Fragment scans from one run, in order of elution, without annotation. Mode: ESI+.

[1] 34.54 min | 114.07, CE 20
70.07 90
114.07 100

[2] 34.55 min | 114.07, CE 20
70.07 100
114.07 96

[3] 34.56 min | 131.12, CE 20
86.10 100
89.07 19
131.12 23

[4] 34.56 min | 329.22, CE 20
91.06 100

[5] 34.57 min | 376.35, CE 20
71.09 70
267.27 77
341.31 100

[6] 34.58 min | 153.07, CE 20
95.06 100

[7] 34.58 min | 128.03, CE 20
84.08 100

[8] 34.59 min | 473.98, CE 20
464.96 89
473.97 100

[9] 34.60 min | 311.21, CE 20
91.06 100
149.03 40
311.21 45

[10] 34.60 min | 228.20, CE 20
81.07 90
95.09 100
109.11 68

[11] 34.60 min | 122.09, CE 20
122.10 100

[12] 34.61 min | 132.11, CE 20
86.10 100

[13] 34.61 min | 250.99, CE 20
196.97 59
223.98 95
241.99 100
250.99 42

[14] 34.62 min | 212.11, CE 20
89.06 53
212.10 100

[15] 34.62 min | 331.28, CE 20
91.06 100
149.03 33

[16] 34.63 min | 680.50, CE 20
607.40 20
608.41 10
663.46 100
664.47 42
665.47 15

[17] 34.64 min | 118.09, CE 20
72.08 100

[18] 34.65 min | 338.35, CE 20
90.06 100
338.35 88

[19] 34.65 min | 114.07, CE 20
70.07 87
114.07 100

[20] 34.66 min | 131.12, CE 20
86.10 100

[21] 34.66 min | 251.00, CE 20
196.97 67
223.98 100
241.99 86
250.99 36

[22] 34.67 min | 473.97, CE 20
464.96 78
473.97 100

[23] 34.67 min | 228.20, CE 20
67.06 50
95.09 100
109.11 48

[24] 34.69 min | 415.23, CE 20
119.09 100

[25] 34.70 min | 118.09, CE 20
72.08 100

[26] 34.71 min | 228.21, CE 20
67.06 84
81.07 55
95.09 100
109.10 74

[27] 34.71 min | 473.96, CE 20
473.96 100

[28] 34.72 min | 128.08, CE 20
84.09 100

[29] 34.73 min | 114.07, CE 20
70.07 100
114.07 74
114.10 29

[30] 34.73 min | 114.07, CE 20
70.07 75
114.07 100

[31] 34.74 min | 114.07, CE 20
70.07 93
114.07 100

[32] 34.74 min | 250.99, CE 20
196.97 55
223.98 100
241.99 72
250.99 45

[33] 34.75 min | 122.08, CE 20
122.10 100

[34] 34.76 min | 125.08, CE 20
84.05 97
125.08 100

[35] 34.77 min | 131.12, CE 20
86.10 100

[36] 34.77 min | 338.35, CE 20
90.06 100
338.35 83

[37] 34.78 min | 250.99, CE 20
196.97 49
223.98 91
241.99 100
250.99 48

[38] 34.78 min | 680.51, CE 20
607.40 23
608.41 8
663.46 100
664.47 47
665.47 10

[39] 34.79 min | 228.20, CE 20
69.07 67
81.07 86
95.09 91
109.11 100

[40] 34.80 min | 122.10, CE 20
84.05 38
122.10 100

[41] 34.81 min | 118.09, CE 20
72.08 100

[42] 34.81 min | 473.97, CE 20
464.96 73
473.97 100

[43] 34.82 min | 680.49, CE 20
607.40 20
608.40 8
663.46 100
664.47 47
665.46 9

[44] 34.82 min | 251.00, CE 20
196.97 43
223.98 100
241.99 66
251.00 40

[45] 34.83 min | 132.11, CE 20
86.10 100
89.08 29

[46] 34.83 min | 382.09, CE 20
86.10 87
132.11 100

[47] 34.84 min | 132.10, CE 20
86.10 100

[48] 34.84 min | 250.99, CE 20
196.97 71
223.98 100
241.99 93
251.00 54

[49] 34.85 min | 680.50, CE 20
607.40 17
608.41 10
663.46 100
664.47 45
665.46 9

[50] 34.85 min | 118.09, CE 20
72.08 100

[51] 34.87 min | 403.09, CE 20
403.10 100

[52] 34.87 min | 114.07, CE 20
70.07 72
114.07 100

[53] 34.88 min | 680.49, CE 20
607.40 19
663.46 100
664.47 42
665.46 11

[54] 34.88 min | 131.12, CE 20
86.10 100
89.08 30

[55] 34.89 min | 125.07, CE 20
84.05 100
125.08 100

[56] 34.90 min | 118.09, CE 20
72.08 100

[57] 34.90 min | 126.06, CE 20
84.05 100

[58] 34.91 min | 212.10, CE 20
89.06 100

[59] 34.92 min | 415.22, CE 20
119.09 100

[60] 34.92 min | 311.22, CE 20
91.06 100
311.21 52

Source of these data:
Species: Homo sapiens
MS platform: Bruker Impact II QqTOF
Preparation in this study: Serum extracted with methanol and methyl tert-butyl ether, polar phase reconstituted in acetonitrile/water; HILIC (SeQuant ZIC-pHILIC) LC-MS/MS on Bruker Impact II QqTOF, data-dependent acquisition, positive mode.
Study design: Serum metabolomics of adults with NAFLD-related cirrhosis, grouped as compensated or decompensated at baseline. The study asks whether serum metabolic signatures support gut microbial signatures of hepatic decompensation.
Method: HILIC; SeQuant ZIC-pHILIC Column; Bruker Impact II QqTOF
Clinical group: compensated NAFLD-related cirrhosis
Material: serum
Sample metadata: chromatography: HILIC; SeQuant ZIC-pHILIC Column
Data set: Cirrhosis-related metabolomics study
Accession: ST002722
